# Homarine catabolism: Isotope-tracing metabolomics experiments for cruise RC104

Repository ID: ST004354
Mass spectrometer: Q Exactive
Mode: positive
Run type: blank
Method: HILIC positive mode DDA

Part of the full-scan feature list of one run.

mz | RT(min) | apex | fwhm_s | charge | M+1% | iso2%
302.9344 | 9.22 | 1.1e4 | 55 | - | - | -
179.0538 | 9.22 | 1.0e4 | 46 | - | - | -
454.7552 | 9.22 | 6.1e3 | 11 | - | - | -
108.0685 | 9.22 | 5.5e3 | 42 | - | - | -
186.0422 | 9.25 | 2.3e4 | 50 | - | - | -
290.8595 | 9.25 | 1.7e4 | 47 | - | - | -
224.9482 | 9.25 | 1.6e4 | 52 | - | - | -
185.9197 | 9.25 | 1.2e4 | 37 | - | - | -
289.1754 | 9.25 | 1.2e4 | 59 | - | - | -
260.9217 | 9.25 | 1.1e4 | 36 | - | - | -
350.8493 | 9.25 | 1.1e4 | 48 | - | - | -
142.0479 | 9.25 | 1.1e4 | 38 | - | - | -
126.0350 | 9.25 | 8.7e3 | 21 | - | - | -
147.9731 | 9.25 | 8.4e3 | 47 | - | - | -
328.9777 | 9.25 | 5.6e3 | 19 | - | - | -
352.2592 | 9.25 | 5.5e3 | 36 | - | - | -
156.9905 | 9.27 | 3.1e4 | 107 | - | - | -
204.9643 | 9.27 | 2.5e4 | 54 | - | - | -
332.9236 | 9.27 | 1.5e4 | 49 | - | - | -
349.8840 | 9.27 | 1.1e4 | 49 | - | - | -
536.1649 | 9.27 | 7.7e3 | 31 | - | - | -
154.0862 | 9.27 | 7.2e3 | 55 | - | - | -
358.2008 | 9.27 | 7.0e3 | 62 | - | - | -
115.0949 | 9.27 | 6.7e3 | 34 | - | - | -
237.1959 | 9.27 | 5.9e3 | 6 | - | - | -
198.1124 | 9.27 | 5.6e3 | 10 | - | - | -
112.0620 | 9.30 | 1.0e4 | 23 | - | - | -
284.9365 | 9.30 | 8.7e3 | 27 | - | - | -
239.9847 | 9.30 | 8.2e3 | 24 | - | - | -
90.0554 | 9.30 | 7.5e3 | 29 | - | - | -
167.0613 | 9.30 | 7.2e3 | 80 | - | - | -
91.1234 | 9.30 | 6.9e3 | 30 | - | - | -
131.1623 | 9.30 | 6.6e3 | 13 | - | - | -
242.9463 | 9.32 | 2.3e4 | 41 | - | - | -
140.0042 | 9.32 | 1.5e4 | 24 | - | - | -
244.1178 | 9.32 | 1.4e4 | 87 | - | - | -
117.1137 | 9.32 | 1.0e4 | 35 | - | - | -
272.1424 | 9.32 | 8.9e3 | 31 | - | - | -
421.0166 | 9.32 | 8.7e3 | 45 | - | - | -
393.8051 | 9.32 | 8.1e3 | 48 | - | - | -
258.9238 | 9.32 | 7.9e3 | 33 | - | - | -
199.1885 | 9.32 | 6.2e3 | 10 | - | - | -
101.0349 | 9.32 | 5.5e3 | 17 | - | - | -
269.0102 | 9.34 | 2.5e4 | 46 | 1 | 26 | 40
314.9975 | 9.34 | 2.0e4 | 37 | - | - | -
347.8861 | 9.34 | 1.8e4 | 47 | - | - | -
140.9970 | 9.34 | 1.7e4 | 91 | - | - | -
102.0222 | 9.34 | 1.6e4 | 53 | - | - | -
200.9334 | 9.34 | 1.2e4 | 48 | - | - | -
140.0668 | 9.34 | 1.2e4 | 95 | - | - | -
320.1091 | 9.34 | 1.1e4 | 24 | - | - | -
375.8793 | 9.34 | 1.1e4 | 30 | - | - | -
271.2490 | 9.34 | 7.9e3 | 34 | - | - | -
373.8815 | 9.34 | 7.7e3 | 21 | - | - | -
352.9799 | 9.34 | 7.7e3 | 32 | - | - | -
246.9417 | 9.34 | 7.6e3 | 16 | - | - | -
219.0472 | 9.34 | 7.2e3 | 28 | - | - | -
262.9547 | 9.34 | 7.0e3 | 15 | - | - | -
288.2893 | 9.34 | 6.8e3 | 74 | - | - | -
160.0213 | 9.34 | 6.7e3 | 37 | - | - | -
137.9802 | 9.34 | 6.6e3 | 30 | - | - | -
397.9704 | 9.34 | 6.6e3 | 21 | - | - | -
62.9824 | 9.34 | 6.2e3 | 13 | - | - | -
158.0811 | 9.34 | 6.2e3 | 53 | - | - | -
186.0359 | 9.34 | 5.9e3 | 33 | - | - | -
199.0375 | 9.37 | 3.5e4 | 54 | - | - | -
95.0495 | 9.37 | 2.0e4 | 11 | - | - | -
158.9860 | 9.37 | 1.7e4 | 33 | - | - | -
216.0935 | 9.37 | 1.4e4 | 35 | - | - | -
226.1072 | 9.37 | 1.0e4 | 73 | - | - | -
158.0148 | 9.37 | 1.0e4 | 37 | - | - | -
188.9513 | 9.37 | 9.9e3 | 47 | - | - | -
348.8509 | 9.37 | 9.0e3 | 17 | - | - | -
199.0059 | 9.37 | 8.1e3 | 40 | - | - | -
240.9980 | 9.37 | 7.5e3 | 20 | - | - | -
267.9763 | 9.37 | 7.2e3 | 23 | - | - | -
138.0549 | 9.37 | 6.8e3 | 17 | - | - | -
157.0971 | 9.37 | 6.4e3 | 18 | - | - | -
126.1026 | 9.37 | 6.1e3 | 28 | - | - | -
238.9879 | 9.37 | 6.0e3 | 26 | - | - | -
436.0098 | 9.37 | 5.9e3 | 14 | - | - | -
123.0657 | 9.37 | 5.9e3 | 34 | - | - | -
179.9967 | 9.37 | 5.8e3 | 10 | - | - | -
83.0151 | 9.39 | 2.2e4 | 61 | - | - | -
227.0180 | 9.39 | 1.3e4 | 24 | - | - | -
121.0398 | 9.39 | 1.3e4 | 46 | - | - | -
138.0274 | 9.39 | 1.2e4 | 78 | - | - | -
138.9688 | 9.39 | 8.8e3 | 186 | - | - | -
83.0382 | 9.39 | 8.0e3 | 21 | - | - | -
282.9387 | 9.39 | 7.3e3 | 34 | - | - | -
130.1339 | 9.39 | 7.0e3 | 35 | - | - | -
137.1073 | 9.39 | 6.8e3 | 42 | - | - | -
88.0220 | 9.39 | 6.0e3 | 23 | - | - | -
244.9441 | 9.41 | 2.7e4 | 34 | 1 | 22 | -
283.9727 | 9.41 | 2.1e4 | 47 | - | - | -
101.0255 | 9.41 | 1.4e4 | 79 | - | - | -
221.0232 | 9.41 | 1.4e4 | 25 | - | - | -
126.0774 | 9.41 | 1.0e4 | 117 | - | - | -
231.9827 | 9.41 | 1.0e4 | 42 | - | - | -
286.9360 | 9.41 | 9.8e3 | 44 | - | - | -
319.1144 | 9.41 | 8.4e3 | 35 | - | - | -
195.1215 | 9.41 | 7.9e3 | 143 | - | - | -
149.0134 | 9.41 | 7.6e3 | 26 | - | - | -
273.1265 | 9.41 | 7.2e3 | 25 | - | - | -
341.8302 | 9.41 | 6.2e3 | 6 | - | - | -
141.0055 | 9.41 | 6.0e3 | 6 | - | - | -
330.9258 | 9.44 | 1.2e4 | 48 | - | - | -
459.8488 | 9.44 | 8.3e3 | 10 | - | - | -
284.9877 | 9.44 | 7.7e3 | 18 | - | - | -
140.0148 | 9.44 | 6.3e3 | 14 | - | - | -
241.0187 | 9.46 | 2.2e4 | 39 | - | - | -
237.9871 | 9.46 | 1.7e4 | 20 | - | - | -
89.0795 | 9.46 | 1.1e4 | 118 | - | - | -
398.9670 | 9.46 | 8.0e3 | 14 | - | - | -
359.1382 | 9.46 | 7.8e3 | 30 | - | - | -
122.6881 | 9.46 | 6.8e3 | 35 | - | - | -
438.9976 | 9.46 | 6.6e3 | 15 | - | - | -
143.0395 | 9.46 | 6.3e3 | 67 | - | - | -
151.0964 | 9.46 | 5.8e3 | 11 | - | - | -
131.0815 | 9.49 | 1.0e4 | 52 | - | - | -
206.1022 | 9.49 | 7.1e3 | 17 | - | - | -
334.0891 | 9.49 | 6.2e3 | 9 | - | - | -
396.9696 | 9.51 | 1.4e4 | 30 | - | - | -
226.0212 | 9.51 | 1.3e4 | 34 | - | - | -
223.9865 | 9.51 | 9.3e3 | 25 | - | - | -
181.0476 | 9.51 | 9.1e3 | 14 | - | - | -
144.0517 | 9.51 | 8.5e3 | 88 | - | - | -
300.9366 | 9.51 | 8.1e3 | 56 | - | - | -
301.9004 | 9.51 | 7.9e3 | 23 | - | - | -
90.5263 | 9.51 | 7.5e3 | 26 | - | - | -
166.0734 | 9.51 | 7.1e3 | 34 | - | - | -
123.3943 | 9.51 | 6.9e3 | 38 | - | - | -
500.8755 | 9.51 | 6.7e3 | 17 | - | - | -
224.0366 | 9.51 | 6.6e3 | 31 | - | - | -
113.0712 | 9.51 | 5.7e3 | 46 | - | - | -
187.1262 | 9.53 | 9.4e3 | 55 | - | - | -
136.9708 | 9.53 | 8.7e3 | 93 | - | - | -
414.9802 | 9.53 | 8.3e3 | 41 | - | - | -
178.0824 | 9.53 | 6.6e3 | 8 | - | - | -
99.0921 | 9.53 | 6.5e3 | 36 | - | - | -
167.0431 | 9.53 | 6.3e3 | 14 | - | - | -
437.9963 | 9.55 | 1.4e4 | 38 | - | - | -
153.0900 | 9.55 | 1.4e4 | 11 | - | - | -
217.1068 | 9.55 | 7.0e3 | 53 | - | - | -
303.9361 | 9.58 | 1.5e4 | 11 | - | - | -
244.9121 | 9.58 | 1.3e4 | 18 | - | - | -
199.9976 | 9.58 | 1.1e4 | 29 | - | - | -
301.9385 | 9.58 | 1.0e4 | 14 | - | - | -
139.9723 | 9.58 | 8.2e3 | 23 | - | - | -
126.0413 | 9.60 | 3.3e4 | 75 | - | - | -
118.0351 | 9.60 | 1.5e4 | 42 | - | - | -
115.0601 | 9.60 | 1.3e4 | 36 | - | - | -
242.9866 | 9.60 | 8.6e3 | 33 | - | - | -
377.8286 | 9.60 | 7.5e3 | 6 | - | - | -
97.0845 | 9.60 | 7.3e3 | 25 | - | - | -
379.8261 | 9.60 | 6.5e3 | 12 | - | - | -
258.9846 | 9.60 | 6.0e3 | 9 | - | - | -
140.0211 | 9.62 | 2.8e4 | 135 | - | - | -
200.9941 | 9.62 | 2.3e4 | 30 | - | - | -
214.9742 | 9.62 | 1.3e4 | 43 | - | - | -
180.9988 | 9.62 | 1.1e4 | 22 | - | - | -
104.1073 | 9.62 | 1.1e4 | 100 | - | - | -
286.9763 | 9.62 | 9.4e3 | 41 | - | - | -
199.1691 | 9.62 | 7.0e3 | 26 | - | - | -
202.9915 | 9.62 | 6.9e3 | 11 | - | - | -
220.1694 | 9.62 | 6.8e3 | 18 | - | - | -
216.9715 | 9.62 | 6.5e3 | 12 | - | - | -
295.8828 | 9.62 | 5.9e3 | 7 | - | - | -
184.1806 | 9.62 | 5.8e3 | 10 | - | - | -
239.9566 | 9.65 | 3.4e4 | 33 | - | - | -
270.1479 | 9.65 | 1.5e4 | 21 | - | - | -
242.0204 | 9.65 | 1.4e4 | 40 | - | - | -
354.0884 | 9.65 | 9.9e3 | 35 | - | - | -
241.0237 | 9.65 | 8.1e3 | 12 | - | - | -
171.0763 | 9.65 | 7.1e3 | 8 | - | - | -
150.0266 | 9.65 | 6.4e3 | 23 | - | - | -
95.0495 | 9.67 | 1.9e4 | 8 | - | - | -
187.1440 | 9.67 | 1.6e4 | 113 | - | - | -
143.0550 | 9.67 | 1.3e4 | 107 | - | - | -
242.9143 | 9.67 | 1.1e4 | 25 | - | - | -
210.0582 | 9.67 | 7.7e3 | 32 | - | - | -
80.9484 | 9.69 | 1.1e4 | 34 | - | - | -
198.9302 | 9.69 | 9.2e3 | 27 | - | - | -
256.9872 | 9.69 | 8.0e3 | 14 | - | - | -
338.8344 | 9.69 | 7.8e3 | 21 | - | - | -
115.0948 | 9.69 | 7.2e3 | 11 | - | - | -
143.0675 | 9.71 | 2.7e4 | 17 | - | - | -
333.8789 | 9.71 | 1.7e4 | 23 | - | - | -
213.0944 | 9.71 | 1.2e4 | 35 | - | - | -
127.0502 | 9.71 | 1.0e4 | 22 | - | - | -
216.9629 | 9.71 | 8.7e3 | 42 | - | - | -
172.0966 | 9.71 | 6.4e3 | 33 | - | - | -
359.8295 | 9.71 | 6.3e3 | 10 | - | - | -
131.0815 | 9.71 | 6.1e3 | 10 | - | - | -
225.9356 | 9.71 | 6.1e3 | 10 | - | - | -
126.1026 | 9.71 | 5.9e3 | 22 | - | - | -
298.1493 | 9.71 | 5.8e3 | 15 | - | - | -
144.1018 | 9.74 | 1.1e4 | 59 | - | - | -
263.9097 | 9.74 | 9.2e3 | 29 | - | - | -
345.8555 | 9.74 | 7.6e3 | 14 | - | - | -
162.0147 | 9.74 | 5.6e3 | 7 | - | - | -
214.9426 | 9.76 | 7.2e3 | 26 | - | - | -
237.9589 | 9.78 | 2.5e4 | 33 | - | - | -
241.9539 | 9.78 | 1.3e4 | 30 | - | - | -
265.9070 | 9.78 | 1.0e4 | 23 | - | - | -
196.9324 | 9.78 | 8.2e3 | 18 | - | - | -
208.1330 | 9.78 | 6.1e3 | 11 | - | - | -
95.0495 | 9.81 | 1.8e4 | 11 | - | - | -
251.9331 | 9.81 | 1.2e4 | 18 | - | - | -
337.8735 | 9.81 | 7.0e3 | 12 | - | - | -
347.8528 | 9.81 | 6.9e3 | 21 | - | - | -
288.9734 | 9.81 | 5.9e3 | 19 | - | - | -
203.0431 | 9.83 | 1.7e4 | 29 | - | - | -
74.5311 | 9.83 | 7.9e3 | 20 | - | - | -
206.1021 | 9.83 | 6.6e3 | 18 | - | - | -
210.9067 | 9.83 | 6.2e3 | 15 | - | - | -
292.8873 | 9.85 | 9.4e3 | 28 | - | - | -
227.9331 | 9.85 | 8.5e3 | 11 | - | - | -
304.2478 | 9.85 | 7.3e3 | 67 | - | - | -
331.8815 | 9.85 | 6.4e3 | 23 | - | - | -
253.9305 | 9.85 | 6.4e3 | 17 | - | - | -
98.0797 | 9.85 | 5.7e3 | 5 | - | - | -
335.8763 | 9.87 | 1.3e4 | 30 | - | - | -
184.0370 | 9.87 | 8.2e3 | 25 | - | - | -
205.0402 | 9.90 | 9.6e3 | 30 | - | - | -
296.8816 | 9.90 | 9.5e3 | 31 | - | - | -
381.9997 | 9.92 | 6.4e3 | 11 | - | - | -
237.1959 | 9.92 | 6.4e3 | 32 | - | - | -
755.0191 | 9.94 | 3.1e4 | 38 | - | - | -
182.0810 | 9.94 | 2.3e4 | 31 | - | - | -
95.0495 | 9.94 | 2.2e4 | 8 | - | - | -
753.0213 | 9.94 | 1.6e4 | 33 | - | - | -
116.9846 | 9.94 | 9.3e3 | 32 | - | - | -
179.0636 | 9.94 | 8.2e3 | 51 | - | - | -
277.9059 | 9.94 | 6.5e3 | 11 | - | - | -
118.1227 | 9.94 | 5.8e3 | 15 | - | - | -
245.0952 | 9.97 | 1.0e4 | 70 | - | - | -
114.9867 | 9.97 | 7.5e3 | 32 | - | - | -
146.0810 | 9.97 | 5.9e3 | 8 | - | - | -
761.0100 | 9.99 | 2.4e4 | 34 | - | - | -
245.1857 | 9.99 | 7.5e3 | 14 | - | - | -
160.0966 | 9.99 | 7.3e3 | 16 | - | - | -
89.0350 | 10.01 | 8.8e3 | 11 | - | - | -
258.9899 | 10.01 | 8.3e3 | 26 | - | - | -
763.0066 | 10.03 | 1.2e4 | 28 | - | - | -
385.8489 | 10.03 | 9.4e3 | 20 | - | - | -
136.0756 | 10.03 | 9.0e3 | 31 | - | - | -
183.0300 | 10.03 | 7.3e3 | 8 | - | - | -
114.1045 | 10.03 | 7.2e3 | 13 | - | - | -
210.0582 | 10.05 | 8.0e3 | 23 | - | - | -
174.0038 | 10.05 | 7.7e3 | 9 | - | - | -
217.0072 | 10.05 | 7.5e3 | 8 | - | - | -
141.1385 | 10.08 | 7.9e3 | 92 | - | - | -
163.0114 | 10.08 | 6.6e3 | 24 | - | - | -
83.0380 | 10.10 | 8.0e3 | 32 | - | - | -
117.9906 | 10.10 | 7.7e3 | 21 | - | - | -
724.0126 | 10.10 | 6.6e3 | 9 | - | - | -
95.0495 | 10.13 | 2.5e4 | 9 | - | - | -
84.0579 | 10.13 | 2.2e4 | 107 | - | - | -
215.0889 | 10.13 | 1.9e4 | 66 | - | - | -
179.0735 | 10.13 | 9.8e3 | 97 | - | - | -
236.0737 | 10.13 | 9.0e3 | 69 | - | - | -
305.9065 | 10.13 | 7.2e3 | 24 | - | - | -
575.0329 | 10.14 | 9.5e3 | 20 | - | - | -
134.0964 | 10.14 | 8.8e3 | 17 | - | - | -
550.5612 | 10.14 | 7.1e3 | 8 | - | - | -
136.0468 | 10.17 | 1.8e4 | 17 | - | - | -
134.0811 | 10.17 | 1.6e4 | 31 | - | - | -
213.0938 | 10.17 | 1.0e4 | 14 | - | - | -
184.0372 | 10.17 | 8.7e3 | 12 | - | - | -
211.9776 | 10.17 | 8.0e3 | 12 | - | - | -
160.0966 | 10.17 | 6.9e3 | 9 | - | - | -
145.0606 | 10.19 | 6.5e3 | 21 | - | - | -
95.0494 | 10.21 | 2.5e4 | 10 | - | - | -
263.9321 | 10.21 | 1.3e4 | 44 | - | - | -
313.1430 | 10.21 | 1.0e4 | 107 | - | - | -
157.9384 | 10.21 | 7.5e3 | 24 | - | - | -
186.1851 | 10.23 | 9.0e3 | 207 | - | - | -
117.0660 | 10.25 | 7.8e3 | 19 | - | - | -
217.1068 | 10.27 | 1.1e4 | 16 | - | - | -
277.9060 | 10.27 | 1.0e4 | 13 | - | - | -
252.1439 | 10.27 | 9.7e3 | 62 | - | - | -
360.5064 | 10.27 | 9.5e3 | 11 | - | - | -
197.0038 | 10.27 | 7.7e3 | 25 | - | - | -
178.1225 | 10.30 | 3.0e4 | 28 | - | - | -
146.1174 | 10.30 | 2.4e4 | 16 | - | - | -
104.1073 | 10.30 | 9.6e3 | 16 | - | - | -
737.1029 | 10.32 | 9.0e3 | 32 | - | - | -
733.9953 | 10.32 | 6.5e3 | 11 | - | - | -
715.5619 | 10.35 | 1.7e4 | 24 | - | - | -
184.9841 | 10.35 | 1.7e4 | 45 | - | - | -
711.5679 | 10.35 | 1.5e4 | 21 | - | - | -
358.5095 | 10.35 | 1.2e4 | 44 | - | - | -
660.0619 | 10.37 | 2.9e4 | 26 | - | - | -
289.0407 | 10.37 | 2.2e4 | 36 | - | - | -
236.1489 | 10.37 | 2.1e4 | 17 | - | - | -
236.9864 | 10.37 | 2.1e4 | 69 | - | - | -
182.9870 | 10.37 | 1.6e4 | 45 | - | - | -
359.5081 | 10.37 | 1.5e4 | 37 | - | - | -
601.0178 | 10.37 | 1.4e4 | 66 | - | - | -
452.0445 | 10.37 | 1.2e4 | 33 | - | - | -
91.5428 | 10.37 | 1.1e4 | 23 | - | - | -
234.0406 | 10.37 | 9.6e3 | 28 | - | - | -
146.0096 | 10.37 | 9.4e3 | 17 | - | - | -
364.5512 | 10.39 | 2.4e4 | 21 | - | - | -
310.5496 | 10.39 | 2.1e4 | 29 | - | - | -
722.0154 | 10.39 | 2.1e4 | 60 | - | - | -
712.5663 | 10.39 | 2.0e4 | 26 | - | - | -
741.0972 | 10.39 | 1.7e4 | 46 | - | - | -
472.5544 | 10.39 | 1.6e4 | 24 | - | - | -
819.0717 | 10.39 | 1.5e4 | 41 | - | - | -
314.5437 | 10.39 | 1.3e4 | 13 | - | - | -
473.5530 | 10.39 | 1.2e4 | 26 | - | - | -
181.9987 | 10.39 | 1.1e4 | 40 | - | - | -
77.0392 | 10.39 | 9.1e3 | 8 | - | - | -
73.0347 | 10.39 | 7.5e3 | 16 | - | - | -
101.0349 | 10.39 | 6.4e3 | 9 | - | - | -
608.0582 | 10.41 | 3.5e4 | 24 | - | - | -
447.0515 | 10.41 | 3.4e4 | 26 | - | - | -
311.5482 | 10.41 | 3.1e4 | 30 | - | - | -
609.0567 | 10.41 | 2.9e4 | 32 | - | - | -
603.0651 | 10.41 | 2.5e4 | 33 | - | - | -
554.5551 | 10.41 | 1.9e4 | 30 | - | - | -
397.0441 | 10.41 | 1.9e4 | 23 | - | - | -
821.0692 | 10.41 | 1.7e4 | 24 | - | - | -
443.0574 | 10.41 | 1.6e4 | 17 | - | - | -
875.5698 | 10.41 | 1.4e4 | 29 | - | - | -
871.5760 | 10.41 | 1.4e4 | 8 | 1 | 77 | 93
367.5469 | 10.41 | 1.4e4 | 20 | - | - | -
551.5597 | 10.41 | 1.4e4 | 40 | - | - | -
874.5712 | 10.41 | 1.4e4 | 26 | - | - | -
505.0477 | 10.41 | 1.2e4 | 36 | - | - | -
664.0565 | 10.41 | 1.1e4 | 34 | - | - | -
710.5690 | 10.41 | 1.1e4 | 17 | - | - | -
109.0763 | 10.41 | 1.1e4 | 76 | - | - | -
552.5582 | 10.43 | 3.2e4 | 17 | - | - | -
341.0449 | 10.43 | 2.9e4 | 30 | - | - | -
417.5544 | 10.43 | 2.8e4 | 29 | - | - | -
658.0656 | 10.43 | 2.3e4 | 36 | - | - | -
365.5499 | 10.43 | 2.2e4 | 28 | - | - | -
421.5484 | 10.43 | 2.0e4 | 24 | - | - | -
208.9840 | 10.43 | 1.9e4 | 59 | - | - | -
714.5634 | 10.43 | 1.6e4 | 41 | - | - | -
238.9835 | 10.43 | 1.3e4 | 63 | - | - | -
611.0532 | 10.43 | 1.2e4 | 21 | - | - | -
366.4982 | 10.43 | 1.0e4 | 21 | - | - | -
420.5499 | 10.45 | 3.2e4 | 25 | - | - | -
503.0504 | 10.45 | 3.0e4 | 30 | - | - | -
366.5483 | 10.45 | 2.0e4 | 28 | - | - | -
656.0688 | 10.45 | 1.8e4 | 26 | - | - | -
739.1003 | 10.45 | 1.6e4 | 50 | - | - | -
343.0052 | 10.45 | 1.4e4 | 46 | - | - | -
230.2476 | 10.45 | 9.7e3 | 41 | - | - | -
143.0638 | 10.45 | 9.1e3 | 37 | - | - | -
126.0373 | 10.45 | 8.8e3 | 18 | - | - | -
288.9404 | 10.45 | 8.4e3 | 8 | - | - | -
724.0127 | 10.45 | 8.2e3 | 41 | - | - | -
604.0640 | 10.47 | 2.8e4 | 28 | - | - | -
495.0623 | 10.47 | 2.1e4 | 33 | - | - | -
713.5651 | 10.47 | 2.0e4 | 19 | - | - | -
599.0210 | 10.47 | 2.0e4 | 8 | - | - | -
558.0505 | 10.47 | 1.8e4 | 28 | - | - | -
165.9605 | 10.47 | 1.7e4 | 57 | - | - | -
761.0264 | 10.47 | 1.2e4 | 16 | - | - | -
610.0551 | 10.47 | 1.2e4 | 14 | - | - | -
471.5559 | 10.47 | 1.2e4 | 12 | - | - | -
258.9896 | 10.47 | 9.5e3 | 21 | - | - | -
187.9776 | 10.47 | 9.4e3 | 29 | - | - | -
720.0186 | 10.49 | 3.4e4 | 65 | - | - | -
870.0786 | 10.49 | 2.8e4 | 32 | - | - | -
553.5567 | 10.49 | 2.3e4 | 34 | - | - | -
662.0592 | 10.49 | 2.0e4 | 46 | - | - | -
186.9711 | 10.49 | 1.8e4 | 64 | - | - | -
167.9575 | 10.49 | 1.8e4 | 73 | - | - | -
416.5558 | 10.49 | 1.5e4 | 25 | - | - | -
232.2017 | 10.49 | 1.3e4 | 18 | - | - | -
174.0039 | 10.49 | 1.0e4 | 57 | - | - | -
199.9608 | 10.49 | 9.4e3 | 13 | - | - | -
107.0606 | 10.49 | 8.7e3 | 25 | - | - | -
220.1694 | 10.49 | 8.6e3 | 16 | - | - | -
502.0021 | 10.49 | 7.2e3 | 11 | - | - | -
313.5451 | 10.52 | 2.6e4 | 26 | - | - | -
555.5540 | 10.52 | 1.8e4 | 26 | - | - | -
392.0508 | 10.52 | 1.7e4 | 33 | - | - | -
367.4969 | 10.52 | 1.4e4 | 57 | - | - | -
449.0484 | 10.52 | 1.4e4 | 20 | - | - | -
345.0022 | 10.52 | 1.2e4 | 46 | - | - | -
725.0476 | 10.52 | 1.2e4 | 17 | - | - | -
598.0227 | 10.52 | 1.2e4 | 19 | - | - | -
171.0103 | 10.52 | 9.9e3 | 64 | - | - | -
363.5529 | 10.52 | 9.3e3 | 12 | - | - | -
71.0691 | 10.52 | 7.5e3 | 15 | - | - | -
84.0579 | 10.54 | 2.2e4 | 41 | - | - | -
128.9831 | 10.54 | 1.7e4 | 53 | - | - | -
200.0012 | 10.54 | 1.5e4 | 69 | - | - | -
223.9541 | 10.54 | 1.5e4 | 64 | - | - | -
184.0371 | 10.54 | 1.3e4 | 15 | - | - | -
172.1524 | 10.54 | 1.1e4 | 28 | - | - | -
213.0945 | 10.54 | 9.8e3 | 37 | - | - | -
550.5613 | 10.54 | 8.4e3 | 8 | - | - | -
